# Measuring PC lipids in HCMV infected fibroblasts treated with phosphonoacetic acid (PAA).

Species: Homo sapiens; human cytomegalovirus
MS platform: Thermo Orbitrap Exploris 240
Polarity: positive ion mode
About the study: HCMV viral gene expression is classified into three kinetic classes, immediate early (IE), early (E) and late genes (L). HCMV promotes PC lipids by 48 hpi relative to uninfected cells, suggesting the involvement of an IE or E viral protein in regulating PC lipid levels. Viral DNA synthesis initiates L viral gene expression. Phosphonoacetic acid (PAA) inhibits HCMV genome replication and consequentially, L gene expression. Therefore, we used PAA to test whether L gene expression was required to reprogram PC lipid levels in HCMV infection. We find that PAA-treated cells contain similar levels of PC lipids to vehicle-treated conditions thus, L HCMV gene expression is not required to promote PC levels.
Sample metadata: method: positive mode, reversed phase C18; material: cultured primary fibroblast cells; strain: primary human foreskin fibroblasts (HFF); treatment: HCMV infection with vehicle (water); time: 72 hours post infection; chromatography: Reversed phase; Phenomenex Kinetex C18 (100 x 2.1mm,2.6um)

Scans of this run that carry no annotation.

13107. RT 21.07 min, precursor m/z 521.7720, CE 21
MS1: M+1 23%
+++, 50-100%: 330.8450
++, 15-50%: 521.7714
+, 0-15%: 73.8771 172.0834 212.0163 256.2014 295.0790 301.6849 461.2361 497.4308

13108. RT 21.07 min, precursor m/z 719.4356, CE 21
+++, 50-100%: 81.0685 162.8740 222.8705 334.1173 394.1503 501.4372 515.1290

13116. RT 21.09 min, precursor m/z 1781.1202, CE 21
+++, 50-100%: 156.2118 159.5502 196.3322 304.8203 328.6703 454.8259 863.4362 953.6924 1004.2281 1181.8485

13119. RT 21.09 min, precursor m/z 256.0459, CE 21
+++, 50-100%: 194.0093 256.0461
+, 0-15%: 125.1073

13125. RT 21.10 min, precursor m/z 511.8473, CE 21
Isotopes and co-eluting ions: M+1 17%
+++, 50-100%: 133.0859 327.2020 406.7909 424.8021 469.7998
++, 15-50%: 54.9856 70.9713 89.0597 102.9760 159.0895 383.9841 405.7287 422.2595 445.4765

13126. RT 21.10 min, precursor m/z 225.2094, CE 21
+++, 50-100%: 100.1120 102.1276
++, 15-50%: 88.1120
+, 0-15%: 126.1275

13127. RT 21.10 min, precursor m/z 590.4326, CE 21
+++, 50-100%: 102.1277
++, 15-50%: 89.9490 123.8942 326.7331 330.8444 587.3624 590.4303
+, 0-15%: 254.0971

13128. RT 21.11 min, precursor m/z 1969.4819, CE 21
+++, 50-100%: 177.5745 180.7621 232.6836 434.6222 508.6042 1364.1593 1534.5538 1611.5565

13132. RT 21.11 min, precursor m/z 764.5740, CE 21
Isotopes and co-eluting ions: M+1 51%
+++, 50-100%: 102.1276
++, 15-50%: 764.5737
+, 0-15%: 551.3281 607.3914 663.4534

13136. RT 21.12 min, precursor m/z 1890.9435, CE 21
+++, 50-100%: 228.5678 230.3088 314.0212 323.2679 383.1635 461.2944 500.1308 538.7347 541.7029 828.4084 1282.4489 1614.4181 1792.8650 1852.2131

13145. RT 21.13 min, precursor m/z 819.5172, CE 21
+++, 50-100%: 86.8921 87.9483 121.1053 159.9549 186.8247 240.0674 301.7178 383.9576 629.9573

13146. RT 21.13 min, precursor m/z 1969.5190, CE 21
+++, 50-100%: 150.9499 161.2154 161.5802 225.2634 236.9947 277.6171 332.4042 461.2893 521.3377 656.1691 1461.8994 1946.3959 1954.8334

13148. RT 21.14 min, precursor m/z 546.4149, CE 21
+++, 50-100%: 156.1384
++, 15-50%: 195.0241 229.0807

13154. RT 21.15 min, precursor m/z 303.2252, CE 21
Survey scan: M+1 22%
+++, 50-100%: 102.1276
++, 15-50%: 203.0851
+, 0-15%: 52.9125 111.9793 125.0577 139.0907 147.0492 255.9622

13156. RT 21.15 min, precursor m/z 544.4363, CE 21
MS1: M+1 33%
+++, 50-100%: 63.9942 158.9643 224.0205 254.0487 381.3165 414.7089

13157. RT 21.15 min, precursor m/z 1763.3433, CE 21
+++, 50-100%: 159.6253 273.0515 303.1664 323.5422 380.6943 502.0626 571.6257 585.6071 826.7784 1021.0561 1275.6757

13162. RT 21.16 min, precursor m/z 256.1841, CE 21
+++, 50-100%: 256.1839
+, 0-15%: 88.0757 125.1072 194.0092

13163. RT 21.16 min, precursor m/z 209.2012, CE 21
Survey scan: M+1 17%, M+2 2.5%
+++, 50-100%: 209.2010
+, 0-15%: 149.0232 167.0339

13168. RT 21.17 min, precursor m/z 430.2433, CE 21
+++, 50-100%: 158.9639 430.2422
++, 15-50%: 60.0809 202.0656
+, 0-15%: 115.1461 155.8311 208.2113 360.0276 363.7608

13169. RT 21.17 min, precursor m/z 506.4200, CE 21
+++, 50-100%: 71.9904 116.1071 136.1411 158.9786 167.7988 264.8563 410.2330 446.9722

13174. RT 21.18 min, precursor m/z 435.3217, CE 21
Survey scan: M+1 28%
+++, 50-100%: 435.3244
++, 15-50%: 60.0831 147.0374 167.9187 181.1102 256.9958 329.1041

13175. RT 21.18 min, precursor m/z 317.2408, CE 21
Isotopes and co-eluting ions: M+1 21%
+++, 50-100%: 102.1277
+, 0-15%: 67.9362 75.0681 100.0691 117.9410 168.1260 204.9526 260.0433

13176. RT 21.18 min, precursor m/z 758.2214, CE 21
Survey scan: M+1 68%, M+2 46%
+++, 50-100%: 758.2216
++, 15-50%: 299.0615 359.0288
+, 0-15%: 149.0450 167.0561 184.0735 203.0851 221.0845 225.0428 239.0951 281.0512 327.3565 341.0183 355.0704 415.0368 415.7472 429.0893 503.1071 646.7179

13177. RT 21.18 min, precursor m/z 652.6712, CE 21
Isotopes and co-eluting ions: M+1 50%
+++, 50-100%: 88.1120
++, 15-50%: 565.5693 652.6749
+, 0-15%: 169.8960 432.9097

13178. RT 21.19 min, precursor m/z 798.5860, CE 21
+++, 50-100%: 90.0607 90.8819 95.9609 102.1276 161.8665 699.0191

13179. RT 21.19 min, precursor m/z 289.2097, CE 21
+++, 50-100%: 88.1120
+, 0-15%: 57.9502 63.0638 72.0832 116.9623 225.9207

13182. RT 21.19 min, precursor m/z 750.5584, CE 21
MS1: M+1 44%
+++, 50-100%: 88.1120 750.5581
+, 0-15%: 663.4536

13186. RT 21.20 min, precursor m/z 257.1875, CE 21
+++, 50-100%: 257.1874
+, 0-15%: 82.0091 195.0122 221.2299

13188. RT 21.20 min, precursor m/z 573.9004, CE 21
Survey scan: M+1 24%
+++, 50-100%: 158.9638 182.0309 203.8610 263.8071 394.1461 453.4328

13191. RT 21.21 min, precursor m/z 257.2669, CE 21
+++, 50-100%: 257.2668
+, 0-15%: 88.8654 130.9821 195.0131 196.0057

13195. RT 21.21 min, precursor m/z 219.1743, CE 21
+++, 50-100%: 219.1741
+, 0-15%: 108.8808 146.0121 177.0907 215.1319

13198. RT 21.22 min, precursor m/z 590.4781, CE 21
+++, 50-100%: 102.1276
++, 15-50%: 244.8316 330.8430

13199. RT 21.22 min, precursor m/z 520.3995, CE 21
+++, 50-100%: 55.9000 81.9694 180.0766 258.1500 266.1066 316.2943 318.0120 330.8438 335.1276 434.7843

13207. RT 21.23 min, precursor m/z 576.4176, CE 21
+++, 50-100%: 88.1119 102.1277 576.4171
++, 15-50%: 151.1128 347.3723

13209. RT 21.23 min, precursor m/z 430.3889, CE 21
+++, 50-100%: 158.9640
++, 15-50%: 60.0809 64.9775
+, 0-15%: 120.0129 147.0964 220.2267 407.4318 430.3890

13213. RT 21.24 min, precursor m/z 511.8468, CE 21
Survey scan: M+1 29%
+++, 50-100%: 64.0834 70.8799 89.0599 137.9998 178.0197 327.2021 350.0733 361.7954 406.7916 435.6902 469.7994 487.8101
++, 15-50%: 224.0780

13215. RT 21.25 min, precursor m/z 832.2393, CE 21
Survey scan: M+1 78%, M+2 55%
+++, 50-100%: 355.0700 832.2384
+, 0-15%: 116.8494 149.0447 170.1910 186.0915 208.0070 221.0844 239.0952 273.0080 281.0519 299.0623 415.0331

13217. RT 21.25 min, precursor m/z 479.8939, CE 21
+++, 50-100%: 88.1120
++, 15-50%: 89.1154 203.0854
+, 0-15%: 99.0413 239.9357 258.8706 273.7274 361.4026 361.7939 420.8443 465.4584 479.8944

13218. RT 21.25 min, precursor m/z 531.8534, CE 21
+++, 50-100%: 142.1226
++, 15-50%: 115.8516 254.2285 501.8104

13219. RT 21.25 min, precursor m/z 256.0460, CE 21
+++, 50-100%: 194.0093 256.0460
+, 0-15%: 88.0756 125.1072

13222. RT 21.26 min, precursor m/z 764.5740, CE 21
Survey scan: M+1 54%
+++, 50-100%: 102.1276
++, 15-50%: 764.5736
+, 0-15%: 663.4522

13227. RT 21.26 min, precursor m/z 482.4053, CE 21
+++, 50-100%: 363.7896
++, 15-50%: 318.7917 381.8001 422.8390
+, 0-15%: 89.0597 126.9829 133.0862 238.9278 266.2307 283.1756 306.0527 319.7981 336.8015 364.7914 382.8018 421.8318 423.8435 440.8504 482.4049

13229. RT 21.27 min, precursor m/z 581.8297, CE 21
+++, 50-100%: 62.0385 168.9412 212.1314 263.9406 408.7868 491.1085 557.7952

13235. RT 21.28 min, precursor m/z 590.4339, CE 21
+++, 50-100%: 102.1277 330.8449
++, 15-50%: 73.9827 158.0012 158.1549 221.2575 331.0187 339.9339 441.1995 590.4299

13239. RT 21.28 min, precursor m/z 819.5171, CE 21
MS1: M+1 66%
+++, 50-100%: 137.8240 156.1748 458.0233
++, 15-50%: 440.0673 474.3247

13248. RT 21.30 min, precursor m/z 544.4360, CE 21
+++, 50-100%: 79.9931 97.0813 110.9175 141.9256 224.0200 227.0832 328.0130 333.7018 495.1711

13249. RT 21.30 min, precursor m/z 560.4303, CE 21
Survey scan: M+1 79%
+++, 50-100%: 74.0413 114.9489 148.0220 170.1543 295.1340 387.9892
++, 15-50%: 366.7448

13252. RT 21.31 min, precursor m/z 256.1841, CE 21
+++, 50-100%: 256.1841
+, 0-15%: 88.0758 125.1073 194.0093

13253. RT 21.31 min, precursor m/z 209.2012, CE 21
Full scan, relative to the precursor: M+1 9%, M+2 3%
+++, 50-100%: 209.2011
+, 0-15%: 149.0234

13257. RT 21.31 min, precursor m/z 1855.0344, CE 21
+++, 50-100%: 163.1880 198.8496 427.2948 475.6237 574.1581 1064.6104

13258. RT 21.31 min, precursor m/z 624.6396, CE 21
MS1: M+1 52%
+++, 50-100%: 88.1122
++, 15-50%: 81.8970 98.0883 191.7815 416.9839 439.4870 513.2543 566.5715 569.3187

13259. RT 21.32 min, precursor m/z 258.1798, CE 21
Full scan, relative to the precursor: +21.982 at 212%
+++, 50-100%: 258.1791
+, 0-15%: 120.9786 150.9867 196.0053

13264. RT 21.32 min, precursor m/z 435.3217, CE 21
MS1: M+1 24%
+++, 50-100%: 203.0855 435.3260
++, 15-50%: 55.0774 58.0741 68.9121 76.8973 184.8768 221.8676 267.7604 276.9295

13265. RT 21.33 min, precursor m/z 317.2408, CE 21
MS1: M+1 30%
+++, 50-100%: 102.1278
+, 0-15%: 52.0167 65.8950 119.0610 147.0497 195.0208 202.0888

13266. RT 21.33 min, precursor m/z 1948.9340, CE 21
+++, 50-100%: 162.9014 168.5976 173.0628 199.6921 240.6487 251.8906 276.9838 446.0742 474.6080 484.1609 485.7569 1211.8715 1346.3689 1413.7238

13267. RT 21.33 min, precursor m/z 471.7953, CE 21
+++, 50-100%: 102.1276
++, 15-50%: 52.9144 80.9479 84.0486 96.0471 221.0325 226.9122 294.1511 320.3215 335.9057 346.2445 427.8038

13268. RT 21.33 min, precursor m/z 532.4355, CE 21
+++, 50-100%: 142.1226
++, 15-50%: 63.9179 72.9347 110.1258 204.9854 425.6977 486.5254

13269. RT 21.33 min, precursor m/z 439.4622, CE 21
+++, 50-100%: 61.0415 84.0130 117.0359 179.8286 222.8560 229.7538 298.0538

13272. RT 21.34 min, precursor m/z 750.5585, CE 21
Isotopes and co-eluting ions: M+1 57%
+++, 50-100%: 88.1121 750.5585
+, 0-15%: 551.3293 607.3914 663.4501

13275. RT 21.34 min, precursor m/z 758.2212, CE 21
+++, 50-100%: 758.2214
++, 15-50%: 299.0618 359.0278 415.0350
+, 0-15%: 79.9183 149.0452 163.8292 192.1544 196.1552 221.0845 225.0427 239.0947 281.0511 341.0172 355.0699 429.0890 431.0563 501.6129 503.1088 590.6759 623.5830 730.6763

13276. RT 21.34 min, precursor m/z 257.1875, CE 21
+++, 50-100%: 257.1876
+, 0-15%: 88.0757 195.0131 196.0052 197.8535 203.0711

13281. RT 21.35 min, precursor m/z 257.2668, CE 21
+++, 50-100%: 257.2668
+, 0-15%: 64.0234 114.8988 194.0100 195.0125 196.0051 240.0563

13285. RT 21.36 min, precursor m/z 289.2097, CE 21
+++, 50-100%: 88.1120
+, 0-15%: 85.8776 176.8209
